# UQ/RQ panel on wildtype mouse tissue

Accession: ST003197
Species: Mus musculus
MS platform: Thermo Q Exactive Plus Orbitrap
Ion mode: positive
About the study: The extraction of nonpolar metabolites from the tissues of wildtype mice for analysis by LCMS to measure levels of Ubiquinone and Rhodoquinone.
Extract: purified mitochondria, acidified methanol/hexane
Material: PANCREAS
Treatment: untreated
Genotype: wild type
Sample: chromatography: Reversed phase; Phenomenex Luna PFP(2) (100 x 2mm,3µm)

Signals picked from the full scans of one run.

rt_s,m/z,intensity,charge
146,879.523,3.3e4,-
146,912.553,4.2e4,-
146,772.582,5.2e4,-
146,901.533,3.9e4,-
146,854.561,3.5e4,-
147,885.554,1.0e5,-
147,771.588,3.1e4,-
147,770.574,6.5e4,-
147,843.563,3.8e4,-
147,851.560,5.0e4,-
147,864.535,4.3e4,-
147,772.599,4.4e4,-
147,706.549,3.4e4,-
147,773.541,3.4e4,-
147,804.569,7.4e4,-
147,907.601,4.7e4,-
147,831.554,3.4e4,-
147,852.544,3.3e4,-
147,882.510,3.3e4,-
147,886.548,6.6e4,-
147,772.077,3.1e4,-
148,824.598,5.4e4,-
148,772.529,6.5e4,-
148,890.595,3.9e4,-
148,926.519,3.8e4,-
148,750.557,3.2e4,-
148,893.467,3.9e4,-
148,825.612,3.7e4,-
148,879.535,3.1e4,-
148,903.586,5.7e4,-
148,872.553,4.6e4,-
148,931.516,4.2e4,-
148,820.583,5.5e4,-
148,733.594,5.9e4,-
148,800.540,4.1e4,-
148,851.542,4.1e4,-
149,772.594,5.0e4,-
149,864.549,4.4e4,-
149,845.536,5.3e4,-
149,892.515,5.9e4,-
149,843.565,3.1e4,-
149,824.610,5.5e4,-
149,773.556,3.3e4,-
149,830.568,3.8e4,-
149,600.505,6.4e4,-
149,861.518,6.3e4,-
150,821.569,3.7e4,-
150,770.058,3.6e4,-
150,873.555,3.3e4,-
150,788.053,3.2e4,-
150,903.568,4.1e4,-
150,854.564,3.1e4,-
150,884.541,7.0e4,-
150,886.552,6.5e4,-
150,802.553,5.0e4,-
150,818.531,6.6e4,-
150,907.587,4.4e4,-
150,733.584,6.8e4,-
150,912.553,4.9e4,-
150,864.549,3.9e4,-
150,805.041,3.2e4,-
151,776.560,9.4e4,-
151,926.539,4.1e4,-
151,771.576,4.0e4,-
151,874.722,7.2e4,-
151,863.535,6.2e4,-
151,773.531,3.6e4,-
151,759.071,4.3e4,-
151,882.499,3.1e4,-
151,816.566,5.4e4,-
151,771.585,5.1e4,-
151,656.564,3.8e4,-
151,929.578,3.5e4,-
151,800.551,4.8e4,-
152,776.576,7.8e4,-
152,794.069,3.8e4,-
152,803.553,3.5e4,-
152,821.561,3.2e4,-
152,878.541,6.7e4,-
152,849.551,4.7e4,-
152,926.521,3.6e4,-
152,784.074,3.2e4,-
152,878.554,5.1e4,-
152,810.912,4.5e4,-
152,863.536,4.5e4,-
152,907.587,4.1e4,-
152,762.881,3.8e4,-
152,738.583,6.1e4,-
152,824.540,4.2e4,-
152,781.061,3.6e4,-
152,873.551,3.1e4,-
153,772.078,4.0e4,-
153,926.554,3.2e4,-
153,804.565,7.5e4,-
153,802.561,5.5e4,-
153,706.550,4.3e4,-
153,830.562,4.2e4,-
153,907.601,3.8e4,-
153,829.565,4.2e4,-
153,946.575,3.2e4,-
153,886.536,6.9e4,-
153,881.514,6.6e4,-
153,852.550,5.1e4,-
153,836.215,4.0e4,-
153,794.568,8.6e4,-
153,843.557,3.3e4,-
153,822.538,7.9e4,-
153,892.516,6.9e4,-
153,738.592,6.2e4,-
153,750.571,3.4e4,-
154,773.073,3.3e4,-
154,824.612,5.1e4,-
154,831.564,4.5e4,-
154,918.544,8.7e4,-
154,820.595,6.5e4,-
154,734.920,5.3e4,-
154,819.589,4.6e4,-
154,780.055,4.3e4,-
154,819.603,5.5e4,-
154,931.518,4.1e4,-
154,878.567,6.7e4,-
154,729.558,3.5e4,-
154,881.500,8.8e4,-
154,912.544,5.8e4,-
154,802.560,4.9e4,-
154,823.550,4.7e4,-
154,928.608,3.6e4,-
154,891.455,3.6e4,-
154,946.573,3.3e4,-
154,794.582,8.7e4,-
154,846.546,4.2e4,-
154,868.541,3.7e4,-
154,816.552,3.1e4,-
155,733.576,7.6e4,-
155,942.487,4.0e4,-
155,900.557,6.4e4,1
155,761.039,5.1e4,-
155,875.484,8.2e4,-
155,913.542,4.8e4,-
155,893.469,3.9e4,-
155,816.684,8.8e4,-
155,818.513,8.6e4,-
155,903.568,5.6e4,-
155,833.239,4.1e4,1
155,789.015,3.8e4,-
155,770.575,9.9e4,-
155,880.497,8.6e4,-
155,620.503,7.5e4,-
155,788.918,7.2e4,-
155,762.224,3.6e4,-
156,735.784,5.1e4,-
156,750.596,4.2e4,-
156,872.559,7.7e4,-
156,795.576,4.3e4,-
156,630.547,6.4e4,-
156,830.565,5.7e4,-
156,898.733,3.2e4,-
156,678.474,3.1e4,-
156,873.564,4.5e4,-
156,862.643,3.9e4,-
156,901.563,3.3e4,-
156,862.528,8.6e4,-
156,816.694,7.7e4,-
156,771.578,5.6e4,-
156,773.534,6.0e4,-
157,864.659,4.5e4,-
157,816.675,9.1e4,-
157,861.620,6.1e4,-
157,706.548,5.7e4,-
157,734.221,5.5e4,-
157,863.514,4.4e4,-
157,824.609,6.4e4,-
157,601.520,3.2e4,-
157,892.494,4.3e4,-
157,729.559,3.1e4,-
157,773.523,7.7e4,-
157,820.598,6.0e4,-
157,860.626,1.0e5,-
157,776.569,9.2e4,-
157,872.565,8.3e4,1
157,880.510,6.9e4,-
157,849.557,6.0e4,-
157,928.762,5.1e4,-
157,819.600,5.0e4,-
157,884.750,4.8e4,-
157,923.724,6.1e4,-
157,822.548,5.6e4,-
157,761.039,4.6e4,-
157,771.589,4.5e4,-
157,648.453,3.6e4,-
157,898.730,3.6e4,-
158,881.512,7.5e4,-
158,875.731,6.8e4,-
158,829.560,5.4e4,-
158,907.596,4.5e4,-
158,903.568,5.0e4,-
158,753.556,7.2e4,-
158,824.612,6.0e4,-
158,761.959,3.5e4,-
158,742.568,5.5e4,-
158,621.504,5.3e4,-
158,800.532,1.0e5,-
158,878.562,5.8e4,-
158,892.507,5.1e4,-
158,884.751,4.5e4,-
158,786.447,4.0e4,-
158,822.541,3.4e4,-
158,880.502,8.0e4,-
158,885.546,7.7e4,-
158,600.505,6.5e4,-
158,735.785,5.8e4,-
158,834.260,3.3e4,-
158,761.817,7.7e4,-
159,862.653,3.9e4,-
159,773.516,8.5e4,-
159,924.739,4.7e4,-
159,931.520,4.0e4,-
159,738.583,7.5e4,-
159,750.587,3.9e4,-
159,804.560,9.9e4,-
159,794.580,8.3e4,-
159,800.554,7.6e4,-
159,868.543,4.5e4,-
159,824.560,5.8e4,-
159,634.453,3.0e4,-
160,733.569,6.5e4,-
160,824.602,5.6e4,-
160,830.565,5.2e4,-
160,952.777,4.0e4,-
160,776.570,9.7e4,-
160,884.542,7.2e4,-
160,890.463,5.4e4,-
160,735.784,4.9e4,-
160,788.919,7.6e4,-
160,734.219,5.8e4,-
160,773.534,5.8e4,-
160,750.586,3.6e4,-
160,862.521,8.1e4,-
160,833.240,3.7e4,-
161,655.564,5.7e4,-
161,884.746,3.6e4,-
161,928.597,4.0e4,-
161,893.469,4.6e4,-
161,952.778,4.3e4,-
161,864.661,3.5e4,-
161,828.561,8.9e4,-
161,907.609,3.8e4,-
161,861.645,3.1e4,-
161,941.490,4.5e4,-
161,846.539,4.0e4,-
161,818.521,9.0e4,-
161,816.699,7.3e4,-
161,912.536,6.6e4,-
161,873.565,5.1e4,-
161,770.057,3.3e4,-
161,931.511,3.7e4,-
161,825.529,3.7e4,-
162,788.918,7.1e4,-
162,903.569,5.6e4,-
162,761.039,4.4e4,-
162,656.564,3.8e4,-
162,767.555,7.0e4,-
162,822.552,6.2e4,-
162,776.583,9.5e4,-
162,738.585,8.2e4,-
162,878.569,7.5e4,-
162,912.550,7.5e4,-
162,851.553,6.6e4,-
162,846.545,4.6e4,-
162,759.072,4.4e4,-
162,795.577,5.2e4,-
162,843.552,3.8e4,-
162,773.073,3.4e4,-
162,854.572,3.3e4,-
162,819.598,4.7e4,-
162,823.547,4.6e4,-
162,881.502,7.3e4,-
162,781.063,5.1e4,-
162,852.551,4.4e4,-
162,891.463,4.0e4,-
162,918.546,8.4e4,-
162,820.587,5.8e4,-
162,907.589,5.1e4,-
162,802.555,4.5e4,1
162,729.560,3.4e4,-
163,892.520,6.7e4,-
163,794.072,3.5e4,-
163,824.538,6.5e4,1
163,912.559,6.5e4,-
163,779.561,6.4e4,-
163,767.053,5.0e4,-
163,735.785,4.7e4,-
163,928.599,3.7e4,-
163,934.533,3.4e4,-
163,885.553,8.0e4,-
163,886.537,6.9e4,-
163,836.216,4.5e4,-
163,723.492,3.6e4,-
163,762.223,3.4e4,-
163,907.597,4.8e4,-
163,913.545,3.9e4,-
163,770.057,3.6e4,-
164,836.414,3.5e4,-
164,821.566,3.2e4,-
164,862.525,9.3e4,-
164,885.561,7.7e4,-
164,819.586,5.1e4,-
164,941.486,5.0e4,1
164,797.083,4.6e4,-
164,868.543,3.5e4,-
164,912.545,6.4e4,-
164,777.565,5.7e4,-
164,750.576,3.4e4,-
165,810.912,4.3e4,-
165,870.564,3.1e4,-
165,802.561,4.9e4,-
165,893.477,4.7e4,-
165,926.527,4.4e4,-
165,762.881,4.2e4,-
165,891.466,4.0e4,-
165,819.598,4.2e4,-
165,601.515,3.8e4,-
165,901.553,3.6e4,-
165,802.543,6.5e4,-
165,919.543,4.9e4,-
165,824.540,4.3e4,-
165,807.568,1.1e5,-
165,800.553,4.8e4,-
166,794.573,8.4e4,-
166,886.543,7.4e4,-
166,878.557,6.5e4,-
166,795.567,4.6e4,-
166,875.489,8.2e4,-
166,738.583,5.5e4,-
166,868.541,3.8e4,-
166,890.462,7.8e4,-
166,797.084,3.3e4,-
166,864.549,4.0e4,-
166,923.720,3.4e4,-
166,818.038,3.0e4,-
166,861.516,7.2e4,-
166,851.547,5.1e4,-
166,846.548,4.9e4,-
166,926.560,3.1e4,-
166,834.253,4.2e4,-
166,819.594,4.1e4,-
166,867.549,3.4e4,-
167,804.565,8.9e4,-
167,822.551,5.3e4,-
167,781.059,4.0e4,-
167,776.574,8.5e4,-
167,878.570,5.7e4,-
167,733.587,5.7e4,-
167,794.066,4.7e4,-
167,836.217,4.3e4,-
167,852.551,4.4e4,-
167,805.550,4.1e4,-
167,851.567,7.6e4,-
167,886.530,7.0e4,-
167,918.542,8.6e4,-
167,762.226,3.2e4,-
167,816.683,8.1e4,-
167,734.218,4.7e4,-
168,842.577,1.0e5,-
168,831.565,3.7e4,-
168,881.500,7.0e4,-
168,878.555,6.7e4,-
168,788.055,3.5e4,-
168,649.519,3.3e4,-
168,845.542,8.0e4,-
168,903.578,6.0e4,-
168,892.517,5.9e4,-
168,901.558,3.7e4,-
168,740.548,3.2e4,-
168,828.570,7.0e4,-
168,912.541,5.5e4,-
168,891.463,4.6e4,-
168,770.057,3.7e4,-
168,645.521,3.2e4,-
168,733.587,7.2e4,-
168,931.515,4.6e4,-
168,873.561,4.4e4,-
168,846.540,5.6e4,-
168,819.598,4.3e4,-
168,898.732,3.1e4,-
168,651.423,3.1e4,-
169,824.613,5.6e4,-
169,780.056,5.1e4,-
169,620.438,4.5e4,-
169,776.569,9.8e4,-
169,816.690,8.2e4,-
169,733.575,7.4e4,-
169,823.544,3.2e4,-
169,875.496,7.2e4,-
169,750.594,3.9e4,-
169,803.550,3.5e4,-
169,863.531,5.2e4,-
169,656.564,3.4e4,-
169,802.545,4.3e4,-
169,761.039,3.9e4,-
